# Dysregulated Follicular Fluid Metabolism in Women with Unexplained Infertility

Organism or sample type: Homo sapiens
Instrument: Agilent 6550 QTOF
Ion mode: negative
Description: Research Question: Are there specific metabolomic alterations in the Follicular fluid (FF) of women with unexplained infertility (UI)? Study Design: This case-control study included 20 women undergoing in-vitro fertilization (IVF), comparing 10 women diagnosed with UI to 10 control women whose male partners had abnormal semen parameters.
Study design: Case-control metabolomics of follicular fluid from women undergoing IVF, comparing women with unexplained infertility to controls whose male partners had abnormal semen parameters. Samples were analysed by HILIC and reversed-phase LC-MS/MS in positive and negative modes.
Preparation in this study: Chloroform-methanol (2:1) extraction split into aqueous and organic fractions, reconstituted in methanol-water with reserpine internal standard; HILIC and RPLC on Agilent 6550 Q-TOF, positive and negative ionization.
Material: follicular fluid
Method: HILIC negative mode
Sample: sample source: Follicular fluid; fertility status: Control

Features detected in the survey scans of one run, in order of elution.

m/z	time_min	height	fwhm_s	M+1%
809.0169	1.32	9.5e2	42	-
779.0152	1.32	9.5e2	77	-
383.3453	1.39	1.3e3	28	-
949.0260	1.39	1.2e3	54	-
835.0165	1.39	1.1e3	140	-
889.0107	1.39	1.0e3	75	-
162.0155	1.39	1.0e3	61	-
711.0074	1.39	1.0e3	76	-
811.0099	1.39	1.0e3	51	-
861.0224	1.39	9.8e2	32	-
663.0087	1.39	9.7e2	37	-
863.0271	1.39	8.7e2	28	-
690.5469	1.46	1.6e3	46	-
921.0162	1.46	1.2e3	71	-
991.0258	1.46	1.2e3	80	-
985.0206	1.46	1.1e3	29	-
945.0149	1.46	1.1e3	28	-
987.0264	1.46	1.1e3	55	-
977.0309	1.46	1.0e3	46	-
919.0226	1.46	1.0e3	50	-
633.0066	1.46	9.5e2	50	-
619.0023	1.46	9.1e2	58	-
343.2192	1.54	1.3e3	28	-
923.5612	1.54	1.2e3	37	-
829.0173	1.54	1.1e3	82	-
269.2065	1.54	1.1e3	24	-
805.0116	1.54	1.1e3	42	-
873.6486	1.54	1.0e3	29	-
811.0213	1.54	9.2e2	39	-
747.0107	1.60	9.9e2	71	-
783.6226	1.68	1.5e3	46	-
346.0844	1.68	1.3e3	16	-
250.0346	1.68	1.2e3	32	-
329.0877	1.68	1.2e3	37	-
388.1245	1.68	1.1e3	29	-
532.9169	1.73	1.4e3	67	-
781.4679	1.73	1.1e3	16	-
728.5400	1.81	1.6e3	60	-
209.1499	1.81	1.6e3	16	-
400.1239	1.81	1.4e3	37	-
353.1383	1.81	1.3e3	37	-
276.0429	1.81	1.3e3	32	-
359.0958	1.81	1.1e3	32	-
909.5792	1.86	1.4e3	46	-
529.2406	1.86	1.1e3	27	-
922.5625	1.86	9.9e2	44	-
910.4385	1.86	8.8e2	16	-
152.0312	1.94	1.6e3	126	-
700.5148	1.94	1.3e3	57	-
602.3789	2.00	1.6e3	37	-
773.0131	2.00	8.8e2	35	-
926.5054	2.08	1.5e3	54	-
865.5199	2.08	1.3e3	24	-
918.4747	2.08	1.1e3	41	-
514.2980	2.08	1.1e3	65	-
713.0077	2.08	1.0e3	48	-
813.0075	2.14	1.6e3	41	-
851.0172	2.14	1.6e3	192	-
861.0139	2.14	1.6e3	111	-
829.0106	2.14	1.6e3	28	-
809.0138	2.14	1.6e3	163	-
743.0110	2.14	1.5e3	191	-
799.0158	2.14	1.5e3	115	-
775.0033	2.14	1.3e3	29	-
761.0125	2.14	1.3e3	110	-
753.0130	2.14	1.3e3	134	-
896.5677	2.14	1.3e3	17	-
691.0070	2.14	1.3e3	54	-
811.0116	2.14	1.3e3	46	-
727.0060	2.14	1.3e3	80	-
707.0094	2.14	1.3e3	65	-
721.0100	2.14	1.2e3	149	-
669.0050	2.14	1.2e3	47	-
729.0081	2.14	1.2e3	65	-
789.0053	2.14	1.2e3	38	-
675.0060	2.14	1.2e3	33	-
703.0054	2.14	1.2e3	24	-
900.5960	2.14	1.2e3	17	-
731.0116	2.14	1.2e3	25	-
693.0075	2.14	1.2e3	54	-
683.0069	2.23	1.1e3	83	-
733.0099	2.23	1.1e3	57	-
739.0113	2.23	9.8e2	32	-
769.0143	2.23	9.7e2	93	-
723.0078	2.23	9.6e2	41	-
814.5783	2.28	1.4e3	45	-
884.5080	2.28	1.4e3	38	-
813.5642	2.28	1.3e3	24	-
839.0208	2.28	1.1e3	103	-
922.6744	2.28	1.1e3	19	171
589.3226	2.35	1.1e3	51	-
862.5108	2.40	1.5e3	65	-
782.5468	2.40	1.4e3	36	-
187.0926	2.40	1.3e3	19	-
612.3206	2.40	1.1e3	46	-
594.3682	2.40	9.5e2	30	-
425.2982	2.49	1.4e3	24	-
882.5143	2.49	1.4e3	37	-
754.5362	2.49	1.3e3	26	-
857.0227	2.49	1.0e3	26	-
